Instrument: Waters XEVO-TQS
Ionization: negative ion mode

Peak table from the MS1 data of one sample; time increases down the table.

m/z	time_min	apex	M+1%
274.466	4.49	1.9e6	-
295.332	4.49	1.8e6	-
412.269	4.52	1.6e6	-
688.515	4.52	1.5e6	-
314.533	4.52	1.4e6	-
274.978	4.55	1.7e6	-
552.568	4.55	1.7e6	-
288.739	4.55	1.5e6	-
551.544	4.59	1.8e6	-
412.909	4.66	1.7e6	-
549.944	4.66	1.5e6	-
412.397	4.66	1.4e6	-
274.402	4.69	1.5e6	-
551.224	4.72	1.8e6	-
288.675	4.72	1.7e6	-
628.030	4.76	1.7e6	-
208.285	4.76	1.4e6	-
552.504	4.79	1.6e6	-
96.916	4.79	1.5e6	-
313.701	4.79	1.3e6	-
551.800	4.83	1.7e6	-
274.338	4.83	1.4e6	-
370.026	4.83	1.3e6	-
246.816	4.83	1.2e6	-
364.713	4.86	1.4e6	-
186.907	4.89	1.5e6	-
186.971	4.89	1.5e6	-
171.162	4.89	1.1e6	-
232.159	4.93	1.9e6	-
629.118	4.93	1.6e6	-
448.944	4.93	1.5e6	-
373.930	4.93	1.4e6	-
274.402	5.00	1.6e6	-
274.722	5.03	1.8e6	-
186.651	5.03	1.3e6	-
314.853	5.06	1.5e6	-
175.258	5.06	1.3e6	-
510.965	5.10	1.4e6	-
217.309	5.13	1.4e6	-
210.781	5.13	1.3e6	-
161.881	5.17	1.3e6	-
262.881	5.20	1.9e6	-
274.530	5.23	1.8e6	-
449.136	5.23	1.3e6	-
209.117	5.23	1.3e6	-
551.480	5.30	1.9e6	-
412.589	5.30	1.8e6	-
373.802	5.30	1.7e6	-
373.226	5.30	1.4e6	-
140.567	5.30	1.2e6	-
313.829	5.34	1.7e6	-
210.653	5.34	1.3e6	-
412.845	5.37	1.4e6	-
432.111	5.40	1.9e6	-
262.689	5.40	1.7e6	-
629.118	5.40	1.0e6	-
448.048	5.44	1.9e6	-
140.951	5.47	1.8e6	-
552.696	5.47	1.7e6	-
629.822	5.47	1.2e6	-
551.736	5.51	1.7e6	-
175.258	5.51	1.6e6	-
186.587	5.51	1.2e6	-
551.160	5.57	1.8e6	-
210.909	5.57	1.6e6	-
96.596	5.57	1.6e6	-
373.482	5.57	1.6e6	-
551.096	5.61	1.6e6	-
140.631	5.61	1.4e6	-
552.568	5.61	1.2e6	-
140.887	5.61	1.1e6	-
288.355	5.64	1.8e6	-
314.661	5.64	1.3e6	-
288.419	5.64	1.3e6	-
288.803	5.68	1.9e6	-
288.867	5.78	1.3e6	-
373.354	5.78	1.1e6	-
628.670	5.81	1.9e6	-
432.047	5.81	1.8e6	-
629.182	5.81	1.7e6	-
140.823	5.81	1.1e6	-
550.968	5.85	1.9e6	-
262.817	5.85	1.9e6	-
156.120	5.85	1.8e6	-
218.654	5.85	1.5e6	-
287.139	5.91	1.8e6	-
274.978	5.91	1.5e6	-
313.445	5.91	1.4e6	-
156.185	6.02	1.9e6	-
551.160	6.05	1.9e6	-
275.042	6.05	1.2e6	-
551.224	6.08	1.7e6	-
552.248	6.08	1.6e6	-
510.005	6.15	1.9e6	-
157.145	6.15	1.8e6	-
373.610	6.15	1.1e6	-
161.817	6.19	1.1e6	-
186.651	6.22	1.7e6	-
96.660	6.22	1.7e6	-
551.032	6.22	1.6e6	-
263.073	6.22	1.5e6	-
235.487	6.22	1.2e6	-
510.901	6.25	1.9e6	-
551.416	6.25	1.8e6	-
552.312	6.25	1.5e6	-
287.139	6.25	1.5e6	-
96.980	6.29	1.7e6	-
210.397	6.32	1.6e6	-
429.998	6.39	1.6e6	-
218.846	6.39	1.4e6	-
140.503	6.39	1.2e6	-
552.696	6.42	1.7e6	-
187.035	6.42	1.3e6	-
140.887	6.46	1.8e6	-
551.352	6.46	1.8e6	-
552.440	6.46	1.7e6	-
295.652	6.46	1.6e6	-
413.037	6.46	1.4e6	-
370.026	6.49	1.2e6	-
288.419	6.56	1.8e6	-
551.032	6.56	1.8e6	-
374.506	6.59	1.8e6	-
254.688	6.59	1.6e6	-
140.567	6.59	1.3e6	-
295.204	6.63	1.9e6	-
262.753	6.63	1.7e6	-
170.778	6.66	1.6e6	-
95.828	6.66	1.5e6	-
313.893	6.70	1.1e6	-
263.137	6.73	1.5e6	-
157.145	6.73	1.4e6	-
157.081	6.80	1.7e6	-
218.782	6.80	1.6e6	-
170.650	6.80	1.3e6	-
510.581	6.83	1.8e6	-
187.035	6.83	1.4e6	-
94.292	6.87	1.8e6	-
274.210	6.87	1.8e6	-
373.226	6.87	1.6e6	-
314.725	6.87	1.4e6	-
432.047	6.87	1.4e6	-
140.887	6.90	1.9e6	-
263.201	6.90	1.7e6	-
552.312	6.90	1.6e6	-
552.568	6.93	1.8e6	-
262.497	6.93	1.6e6	-
171.034	6.93	1.6e6	-
449.072	6.93	1.4e6	-
374.890	6.97	1.6e6	-
628.606	6.97	1.5e6	-
629.182	6.97	1.4e6	-
232.159	7.04	1.9e6	-
156.505	7.04	1.8e6	-
552.376	7.04	1.7e6	-
96.852	7.04	1.6e6	-
175.258	7.04	1.6e6	-
140.503	7.04	1.5e6	-
551.992	7.07	1.8e6	-
412.653	7.07	1.7e6	-
449.008	7.07	1.7e6	-
96.532	7.07	1.7e6	-
95.700	7.07	1.7e6	-
552.696	7.10	1.6e6	-
288.995	7.10	1.2e6	-
552.632	7.14	1.6e6	-
186.459	7.14	1.2e6	-
552.440	7.17	1.8e6	-
156.249	7.21	1.6e6	-
551.288	7.21	1.6e6	-
97.108	7.21	1.3e6	-
274.978	7.21	1.2e6	-
157.081	7.24	1.5e6	-
186.523	7.24	1.2e6	-
208.413	7.27	1.7e6	-
373.482	7.31	1.8e6	-
274.338	7.31	1.6e6	-
432.111	7.31	1.6e6	-
232.159	7.31	1.6e6	-
552.248	7.34	1.6e6	-
551.416	7.38	1.8e6	-
186.779	7.41	1.8e6	-
373.802	7.41	1.7e6	-
432.943	7.41	1.7e6	-
550.968	7.41	1.6e6	-
412.333	7.41	1.4e6	-
432.751	7.44	1.7e6	-
262.497	7.44	1.5e6	-
140.567	7.44	1.2e6	-
313.957	7.44	1.1e6	-
433.007	7.48	1.7e6	-
175.258	7.48	1.4e6	-
628.734	7.51	1.8e6	-
288.867	7.51	1.7e6	-
509.749	7.51	1.7e6	-
274.786	7.51	1.6e6	-
448.880	7.51	1.6e6	-
275.042	7.55	1.2e6	-
254.880	7.58	1.8e6	-
187.035	7.58	1.6e6	-
510.581	7.61	1.9e6	-
